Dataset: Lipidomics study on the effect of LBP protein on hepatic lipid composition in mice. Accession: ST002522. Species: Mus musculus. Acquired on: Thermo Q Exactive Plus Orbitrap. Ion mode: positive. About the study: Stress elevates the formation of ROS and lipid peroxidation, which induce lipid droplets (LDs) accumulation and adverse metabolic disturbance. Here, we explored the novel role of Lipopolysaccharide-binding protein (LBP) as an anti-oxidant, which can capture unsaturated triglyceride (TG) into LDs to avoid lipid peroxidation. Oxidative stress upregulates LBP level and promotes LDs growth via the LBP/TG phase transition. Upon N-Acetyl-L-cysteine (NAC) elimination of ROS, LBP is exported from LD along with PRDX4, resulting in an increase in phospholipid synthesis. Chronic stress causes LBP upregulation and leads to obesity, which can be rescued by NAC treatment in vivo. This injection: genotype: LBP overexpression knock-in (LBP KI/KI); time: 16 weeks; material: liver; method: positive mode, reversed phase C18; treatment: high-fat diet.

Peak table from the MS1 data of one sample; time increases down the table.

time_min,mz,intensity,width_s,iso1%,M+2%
16.38,1392.4028,1.5e6,5,108,-
16.38,978.8494,1.4e6,8,-,-
16.38,913.7285,1.0e6,5,93,-
16.38,937.8027,6.9e5,6,-,-
16.38,969.8653,6.0e5,5,-,-
16.38,311.2228,5.4e5,10,-,-
16.40,230.7008,2.2e6,7,-,-
16.40,230.9516,1.3e6,8,-,-
16.40,983.8771,9.1e5,3,-,-
16.40,1383.3961,7.9e5,5,-,-
16.40,225.4289,6.8e5,6,-,-
16.40,296.2313,5.0e5,6,-,-
16.42,1730.4510,2.4e6,4,124,-
16.42,768.7108,1.8e6,4,-,-
16.42,1704.4356,1.7e6,3,121,-
16.42,225.4349,4.5e5,6,-,-
16.44,205.1883,1.9e6,4,-,-
16.44,205.4333,1.4e6,4,-,-
16.44,1756.4604,1.4e6,17,124,-
16.44,878.8179,1.3e6,4,-,-
16.46,877.7973,2.3e6,7,-,-
16.46,888.8015,2.1e6,6,-,-
16.46,269.2123,1.5e6,157,-,-
16.50,887.7837,2.6e6,4,-,-
16.50,872.3069,2.5e6,9,-,-
16.50,301.5510,1.7e6,13,-,-
16.57,963.8230,1.3e6,7,-,-
16.59,933.8500,1.6e6,4,-,-
16.62,1000.8376,1.8e6,9,88,-
16.62,279.0944,1.7e6,9,-,-
16.64,215.1903,2.4e6,4,-,-
16.64,295.2282,1.1e6,9,-,-
16.66,1034.9163,1.3e6,6,-,-
16.66,221.6943,1.3e6,5,-,-
16.68,237.9528,7.0e5,7,-,-
16.70,1784.4975,2.6e6,4,117,-
16.70,625.5224,2.5e6,7,-,-
16.70,1021.9025,1.4e6,5,-,-
16.70,237.7020,1.1e6,8,-,-
16.73,884.8462,1.8e6,5,-,-
16.73,1020.9006,1.3e6,8,-,-
16.73,327.2542,1.0e6,8,-,-
16.73,962.8215,9.7e5,7,-,-
16.82,219.4469,2.5e6,4,-,-
16.87,1764.5144,2.3e6,4,-,-
16.87,846.7584,1.9e6,11,-,-
16.88,1788.5271,1.9e6,4,-,-
16.92,231.9597,2.1e6,6,-,-
16.92,564.5096,2.0e6,4,-,-
16.92,923.7943,1.5e6,4,-,-
16.92,847.7617,1.4e6,9,-,-
16.94,215.7005,2.1e6,4,-,-
16.94,910.7962,2.0e6,6,-,-
16.94,934.8721,1.7e6,8,-,-
16.94,1022.9161,1.5e6,7,-,-
16.94,238.2056,1.5e6,7,-,-
16.94,215.9514,1.4e6,5,-,-
16.94,883.7193,1.3e6,4,-,-
16.94,279.0946,1.3e6,10,-,-
16.94,610.1878,1.2e6,7,-,-
16.94,1750.5104,1.1e6,5,171,-
16.94,391.2859,9.4e5,7,-,-
16.94,612.5592,6.5e5,7,-,-
16.96,222.4489,2.2e6,4,-,-
16.96,1776.5273,1.8e6,5,121,-
16.96,1772.5748,1.5e6,5,-,-
16.96,909.7353,1.5e6,5,54,-
16.96,222.2046,1.3e6,5,-,-
16.96,300.1458,1.0e6,10,-,-
16.96,610.5440,7.6e5,7,-,-
16.99,912.8770,2.6e6,4,-,-
16.99,383.3323,2.6e6,11,-,-
16.99,984.8118,2.1e6,5,-,-
16.99,868.8523,1.9e6,4,-,-
16.99,987.9829,1.2e6,4,-,-
16.99,908.8466,1.1e6,6,-,-
17.01,295.2281,1.2e6,9,-,-
17.07,219.9504,2.5e6,5,-,-
17.11,232.2121,1.7e6,6,-,-
17.16,940.8374,2.3e6,4,-,-
17.16,232.4563,1.9e6,4,-,-
17.16,1688.4996,1.6e6,2,-,-
17.16,1716.5230,1.4e6,3,-,-
17.17,949.7630,1.7e6,4,-,-
17.17,875.8658,1.1e6,3,-,-
17.17,1024.9296,6.9e5,6,-,-
17.18,985.8226,1.2e6,7,72,-
17.18,611.1872,5.5e5,8,-,-
17.20,888.8032,2.3e6,4,62,-
17.20,1006.8835,1.7e6,7,59,-
17.20,222.7085,1.5e6,5,-,-
17.20,1754.5433,1.3e6,5,93,85
17.20,1781.5635,1.1e6,4,-,-
17.20,222.9592,1.0e6,5,-,-
17.20,297.2435,9.7e5,10,-,-
17.20,229.2059,7.6e5,5,-,-
17.20,969.8680,5.8e5,8,-,-
17.20,235.2065,4.0e5,8,-,-
17.22,911.7509,2.1e6,5,41,-
17.22,222.9525,2.0e6,6,-,-
17.22,949.8999,1.8e6,5,-,-
17.22,1769.5604,1.8e6,8,-,-
17.22,880.7485,1.7e6,8,-,-
17.22,617.5538,1.3e6,5,-,-
17.22,822.7577,1.2e6,6,59,-
17.22,1702.5113,9.7e5,5,-,-
17.22,216.1982,9.1e5,5,-,-
17.22,1728.5295,8.1e5,5,138,-
17.22,267.1965,8.1e5,8,-,-
17.22,937.7651,4.7e5,5,-,-
17.22,281.2486,3.6e5,8,-,-
17.24,565.5215,1.2e6,6,34,-
17.24,1717.5283,8.5e5,7,-,-
17.24,384.3358,7.6e5,10,-,-
17.24,229.1446,4.8e5,5,-,-
17.24,271.2278,4.2e5,6,-,-
17.28,914.8937,2.1e6,5,-,-
17.28,610.1872,9.1e5,10,-,-
17.30,612.5599,1.0e6,10,-,-
17.32,887.8078,2.3e6,6,57,-
17.32,339.2906,9.6e5,21,-,-
17.34,1770.5774,1.8e6,8,130,93
17.34,899.7488,1.5e6,9,-,-
17.34,274.2749,1.1e6,9,-,-
17.36,900.7550,1.4e6,9,-,-
17.36,300.1456,1.4e6,8,-,-
17.41,873.7338,2.6e6,8,87,-
17.41,391.2859,1.1e6,179,-,-
17.43,925.7515,6.4e5,5,-,-
17.43,971.8862,4.8e5,6,-,-
17.45,950.8249,8.7e5,5,-,-
17.45,939.7789,4.8e5,5,-,-
17.45,1716.5288,3.3e5,4,-,-
17.45,750.5624,2.9e5,8,-,-
17.47,862.8270,1.1e6,6,-,-
17.47,888.8433,5.8e5,6,-,-
17.47,593.5529,4.4e5,5,-,-
17.47,270.2154,2.6e5,7,-,-
17.47,356.3537,1.9e5,5,-,-
17.47,257.1756,1.6e5,5,-,-
17.49,855.7449,1.1e6,8,48,-
17.49,829.7294,8.3e5,8,59,-
17.49,299.2593,4.6e5,133,-,-
17.49,365.1068,4.1e5,8,-,-
17.52,764.5777,4.4e5,9,-,-
17.52,245.1394,3.7e5,8,-,-
17.52,227.1287,2.8e5,7,-,-
17.52,488.3965,2.5e5,6,-,-
17.52,317.1462,2.2e5,7,-,-
17.52,482.4069,2.1e5,7,-,-
17.52,338.3429,2.0e5,7,-,-
17.54,879.7481,2.1e6,7,-,-
17.54,907.7768,1.6e6,8,-,-
17.54,905.7635,7.3e5,8,-,-
17.54,229.1446,4.5e5,135,-,-
17.54,256.2645,4.2e5,9,-,-
17.54,354.3378,3.1e5,8,-,-
17.54,285.2068,2.0e5,5,-,-
17.56,603.5376,2.5e6,5,-,-
17.56,926.8194,2.3e6,6,-,-
17.56,233.4639,2.1e6,5,-,-
17.56,846.7570,1.9e6,6,59,-
17.56,233.2205,1.7e6,5,-,-
17.56,922.7927,1.7e6,9,-,-
17.56,974.9155,1.0e6,4,-,-
17.56,916.8389,6.1e5,4,-,-
17.56,684.2067,5.5e5,135,-,-
17.58,301.5471,2.5e6,9,-,-
17.58,226.7162,2.3e6,5,-,-
17.58,226.9599,2.3e6,5,-,-
17.58,226.9670,1.3e6,5,-,-
17.58,973.9016,6.7e5,12,-,-
17.58,877.7293,5.4e5,17,-,-
17.58,628.5546,4.3e5,133,-,-
17.60,882.3254,6.9e5,5,-,-
17.60,611.1882,6.6e5,135,-,-
17.60,314.2695,5.8e5,13,-,-
17.60,293.2122,4.6e5,133,-,-
17.62,301.5423,2.3e6,6,-,-
17.62,355.2856,6.8e5,136,-,-
17.62,296.2313,3.8e5,9,-,-
17.64,972.8978,9.6e5,11,-,-
17.64,286.2388,5.0e5,136,-,-
17.64,943.7509,4.2e5,7,-,-
17.66,369.3530,1.3e6,5,-,-
17.66,951.8374,6.7e5,5,79,-
17.68,928.8355,1.0e6,5,-,-
17.68,927.8248,7.0e5,5,-,-
17.68,853.7337,6.1e5,8,56,-
17.68,905.7627,5.9e5,8,-,-
17.68,897.7325,3.6e5,7,-,-
17.68,944.8650,3.4e5,15,-,-
17.68,253.2173,3.3e5,120,-,-
17.68,923.7947,3.1e5,5,-,-
17.68,686.2055,3.1e5,120,-,-
17.68,918.8479,2.6e5,5,-,-
17.68,219.1979,1.8e5,5,-,-
17.68,344.2293,1.5e5,40,-,-
17.71,882.7648,2.4e6,7,-,-
17.71,879.7466,1.8e6,10,-,-
17.71,864.8423,1.6e6,5,-,-
17.71,907.7758,1.2e6,7,68,-
17.71,890.8578,9.0e5,5,72,-
17.71,910.7945,4.2e5,19,-,-
17.71,895.8142,3.8e5,5,-,-
17.71,935.8076,1.7e5,14,-,-
17.71,226.9525,1.5e5,30,-,-
17.73,351.2544,1.0e5,116,-,-
17.73,264.2415,1.0e5,77,-,-
17.75,991.8713,1.3e6,5,66,-
17.75,1014.9454,4.1e5,5,-,-
17.75,685.2074,2.9e5,118,-,-
17.75,1013.9323,2.9e5,8,-,-
17.75,231.1238,1.7e5,117,-,-
17.75,516.3925,1.4e5,115,-,-
17.75,759.2263,1.2e5,114,-,-
17.75,343.1554,1.2e5,114,-,-
17.75,827.7140,9.3e4,29,-,-
17.78,612.1859,4.0e5,120,-,-
17.78,1004.9623,3.9e5,5,-,-
17.78,1030.9783,3.8e5,7,77,-
17.78,1045.9975,3.7e5,5,-,-
17.78,613.5630,3.3e5,121,-,-
17.78,638.5752,3.2e5,56,62,-
17.78,504.3919,2.5e5,118,-,-
17.78,329.2699,1.5e5,117,-,-
17.78,356.2899,1.3e5,115,-,-
17.78,345.2650,1.1e5,114,-,-
17.78,476.3084,9.7e4,28,-,-
17.78,251.1284,8.4e4,11,-,-
17.78,489.4004,8.1e4,48,-,-
17.78,287.2421,8.1e4,11,-,-
17.80,929.7959,1.9e6,4,-,-
17.80,227.2131,1.9e6,4,-,-
17.80,950.9165,1.4e6,5,65,24
17.80,227.4638,1.2e6,4,-,-
17.80,971.7817,5.2e5,4,-,-
17.80,235.2068,3.2e5,121,-,-
17.80,354.3380,2.8e5,120,-,-
17.80,392.2894,2.3e5,118,-,-
17.80,664.4611,2.0e5,117,-,-
17.80,265.2174,2.0e5,120,-,-
17.80,283.2279,1.9e5,117,-,-
17.80,452.3967,1.8e5,114,-,-
17.80,209.1181,1.6e5,19,-,-
17.80,572.4912,1.6e5,117,-,-
17.80,331.2855,1.6e5,61,-,-
17.80,253.1809,1.5e5,64,-,-
17.80,394.3546,1.5e5,43,-,-
17.80,261.0670,1.5e5,71,-,-
17.80,371.3170,1.4e5,10,-,-
17.80,337.2750,1.4e5,117,-,-
17.80,269.1759,1.4e5,117,-,-
17.80,1002.9461,1.3e5,11,-,-
17.80,207.1390,1.3e5,114,-,-
17.80,373.2963,1.3e5,23,-,-
17.80,636.5596,1.3e5,57,-,-
17.80,371.2807,1.3e5,116,-,-
17.80,325.2023,1.2e5,111,-,-
17.80,312.2543,1.2e5,115,-,-
17.80,327.2180,1.1e5,117,-,-
17.80,270.2439,1.1e5,116,-,-
17.80,892.8323,1.1e5,11,-,-
17.80,500.3971,1.1e5,10,-,-
17.80,370.3330,1.0e5,117,-,-
17.80,1054.3053,9.7e4,13,-,-
17.80,210.0804,9.4e4,29,-,-
17.80,225.1858,8.7e4,7,-,-
17.80,205.1231,8.6e4,16,-,-
17.80,615.5777,7.7e4,11,-,-
17.82,384.3357,9.2e5,137,-,-
17.82,362.2914,2.3e5,12,-,-
17.82,1000.9327,2.2e5,8,43,-
17.82,265.1809,2.0e5,120,-,-
17.82,325.2387,1.8e5,118,-,-
17.82,241.2171,1.7e5,117,-,-
17.82,243.1602,1.6e5,117,-,-
17.82,241.1445,1.4e5,117,-,-
17.82,328.2485,1.4e5,117,-,-
17.82,302.3066,1.3e5,73,-,-
17.82,251.1652,1.3e5,114,-,-
17.82,408.3702,1.2e5,102,-,-
17.82,230.2489,1.1e5,116,-,-
17.82,1204.3399,1.1e5,11,-,-
17.82,244.1916,1.0e5,11,-,-
17.82,315.2543,1.0e5,17,-,-
17.82,265.1444,9.7e4,7,-,-
17.82,446.3496,9.3e4,12,-,-
17.84,891.8230,1.1e5,28,-,-
17.84,225.1131,1.1e5,113,-,-
17.84,264.1969,9.8e4,53,-,-
17.87,948.8992,7.2e5,8,71,-
17.87,974.9141,5.7e5,8,70,-
17.87,839.7890,3.0e5,7,-,-
17.87,954.8491,1.9e5,16,-,-
17.87,295.2644,1.2e5,117,-,-
17.87,288.9231,9.4e4,13,-,-
17.89,580.6418,7.4e5,6,-,-
17.89,1277.3595,1.4e5,10,-,-
17.91,892.8740,1.2e6,6,-,-
17.91,1278.3584,1.8e5,11,-,-
17.91,758.2255,1.4e5,117,-,-
17.91,899.7485,1.1e5,99,-,-
17.93,1014.9476,4.1e5,7,84,-
17.93,216.9237,1.0e5,20,-,-
17.96,988.9315,1.8e6,6,77,36
17.96,993.8870,6.3e5,6,-,-
17.96,413.2681,1.9e5,117,-,-
17.96,257.1758,1.5e5,118,-,-
17.96,658.5136,1.2e5,18,-,-
17.96,329.2336,1.1e5,115,-,-
17.96,844.7458,1.0e5,8,-,-
17.96,340.2947,9.3e4,117,-,-
17.98,962.9152,2.2e6,7,71,-
18.01,909.7921,5.7e5,22,-,-
18.01,750.5624,3.7e5,35,-,-
18.01,870.7593,2.4e5,14,52,-
18.01,897.7789,2.3e5,25,-,-
18.01,330.2648,1.9e5,118,-,-
18.01,895.7187,1.6e5,18,-,-
18.01,919.8552,1.4e5,29,-,-
18.01,851.7148,1.4e5,27,-,-
18.01,237.1496,1.2e5,103,-,-
18.01,864.8046,1.2e5,60,-,-
18.01,1003.9503,1.2e5,6,-,-
18.01,889.8085,1.1e5,12,-,-
18.01,863.7938,1.1e5,18,-,-
18.01,766.5844,1.0e5,24,-,-
18.01,594.6580,1.0e5,8,-,-
18.01,931.7744,9.9e4,12,-,-
18.01,283.1764,8.7e4,11,-,-
18.01,344.2445,8.1e4,31,-,-
18.03,482.4075,3.0e5,120,-,-
18.03,862.8626,1.7e5,6,61,-
18.03,460.3654,1.3e5,116,-,-
18.03,272.1504,1.1e5,117,-,-
18.03,261.1323,9.3e4,6,-,-
18.03,282.2522,8.6e4,7,-,-
18.03,901.7646,8.4e4,18,-,-
18.03,280.1637,8.4e4,29,-,-
18.03,373.3118,7.8e4,11,-,-
18.05,977.9346,1.5e5,6,-,-
18.05,369.2651,1.4e5,117,-,-
18.05,385.3382,1.1e5,108,-,-
18.05,427.3075,8.0e4,35,-,-
18.08,1066.9591,5.7e5,7,84,-
18.08,1071.9134,4.3e5,6,-,-
18.08,600.4715,1.0e5,102,-,-
18.12,1016.9640,3.9e5,7,70,-
18.12,1042.9790,3.1e5,6,-,-
18.12,1006.9216,2.6e5,6,-,-
18.12,500.3972,8.3e4,95,-,-
18.15,369.3531,8.7e5,7,-,-
18.15,990.9473,4.9e5,6,75,-
18.15,629.5579,1.7e5,117,-,-
18.15,1096.0119,1.7e5,7,-,-
18.17,964.9311,1.0e6,6,70,-
18.17,954.8907,3.6e5,6,-,-
18.17,328.2587,1.6e5,117,-,-
18.17,647.4624,9.0e4,25,-,-
18.19,890.8942,2.1e5,6,-,-
18.19,323.2229,1.1e5,116,-,-
18.19,323.1864,1.0e5,22,-,-
18.19,233.2275,8.0e4,6,-,-
18.22,213.1132,1.8e5,118,-,-
18.22,793.6890,1.4e5,15,59,-
18.22,1121.0261,1.1e5,6,-,-
18.22,642.5702,8.4e4,15,-,-
18.22,302.2337,8.3e4,42,-,-
18.24,519.4111,1.6e5,118,-,-
18.26,488.3610,9.0e4,105,-,-
18.26,427.3803,8.9e4,21,-,-
18.29,1097.0272,1.3e6,6,81,-
18.29,1071.0111,1.1e6,6,84,38
18.29,1123.0415,5.3e5,8,81,-
18.29,1101.9829,3.6e5,6,-,-
18.31,587.5469,1.1e5,105,-,-
18.31,820.7435,9.0e4,7,-,-
18.31,915.7168,8.0e4,11,-,-
18.35,1085.0269,4.9e5,6,-,-
18.35,1149.0569,1.9e5,8,-,-
18.35,483.4104,8.2e4,8,-,-
18.35,285.1708,8.0e4,42,-,-
18.38,469.3547,9.2e4,46,-,-
18.38,654.5701,9.0e4,17,-,-
18.40,1066.9591,7.7e5,7,74,-
18.40,339.2544,8.6e4,24,-,-
18.40,432.3341,8.2e4,29,-,-
18.42,1073.0269,1.8e6,6,71,29
18.42,1103.9980,8.8e5,6,85,-
18.42,1130.0138,6.5e5,6,-,-
18.42,1152.0721,4.1e5,7,-,-
18.42,1151.0672,3.5e5,8,-,-
18.42,244.1919,1.0e5,24,-,-
18.42,282.2521,9.8e4,18,-,-
18.42,205.1233,8.5e4,50,-,-
18.42,233.2275,8.1e4,64,-,-
18.45,647.4622,8.6e4,56,-,-
18.47,900.8055,2.0e6,6,64,-
18.47,872.7748,1.6e6,6,60,-
